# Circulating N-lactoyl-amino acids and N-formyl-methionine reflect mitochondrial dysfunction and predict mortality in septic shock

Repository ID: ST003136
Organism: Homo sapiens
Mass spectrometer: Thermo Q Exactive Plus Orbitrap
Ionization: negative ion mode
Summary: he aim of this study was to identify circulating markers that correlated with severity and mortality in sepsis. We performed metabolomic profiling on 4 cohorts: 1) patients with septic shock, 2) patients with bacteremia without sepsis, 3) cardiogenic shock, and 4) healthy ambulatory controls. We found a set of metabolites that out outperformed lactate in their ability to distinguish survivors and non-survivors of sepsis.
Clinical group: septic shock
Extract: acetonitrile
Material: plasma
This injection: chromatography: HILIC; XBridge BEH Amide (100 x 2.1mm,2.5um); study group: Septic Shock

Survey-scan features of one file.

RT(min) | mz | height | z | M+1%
3.74 | 281.249 | 2.1e5 | - | -
3.74 | 279.233 | 2.0e5 | - | -
3.74 | 103.045 | 2.0e5 | - | -
3.74 | 481.245 | 2.0e5 | - | -
3.74 | 186.114 | 1.9e5 | - | -
3.74 | 225.077 | 1.8e5 | - | -
3.74 | 113.024 | 1.8e5 | - | -
3.74 | 210.033 | 1.7e5 | - | -
3.74 | 297.049 | 1.7e5 | - | -
3.74 | 199.061 | 1.6e5 | - | -
3.74 | 253.145 | 1.6e5 | - | -
3.74 | 234.081 | 1.4e5 | - | -
3.74 | 250.025 | 1.4e5 | - | -
3.74 | 416.112 | 1.3e5 | - | -
3.74 | 114.056 | 1.3e5 | - | -
3.74 | 189.041 | 1.1e5 | - | -
3.74 | 157.062 | 1.1e5 | - | -
3.74 | 171.066 | 1.0e5 | - | -
3.74 | 189.077 | 9.7e4 | - | -
3.74 | 128.010 | 8.8e4 | - | -
3.74 | 185.082 | 8.8e4 | - | -
3.74 | 269.212 | 8.7e4 | - | -
3.74 | 231.050 | 8.6e4 | - | -
3.74 | 227.056 | 8.5e4 | - | -
3.74 | 171.103 | 7.6e4 | - | -
3.74 | 123.020 | 7.3e4 | - | -
3.74 | 145.087 | 6.5e4 | - | -
3.74 | 141.031 | 6.3e4 | - | -
3.74 | 253.218 | 5.6e4 | - | -
3.74 | 126.020 | 4.7e4 | - | -
3.74 | 127.076 | 4.6e4 | - | -
3.74 | 140.035 | 4.2e4 | - | -
3.76 | 131.035 | 9.1e5 | 1 | 8
3.76 | 115.040 | 6.3e5 | - | -
3.76 | 111.045 | 5.7e5 | - | -
3.76 | 195.033 | 5.3e5 | - | -
3.76 | 74.025 | 4.6e5 | - | -
3.76 | 271.626 | 3.6e5 | 2 | 26
3.76 | 283.264 | 3.2e5 | 1 | 13
3.76 | 144.030 | 3.2e5 | - | -
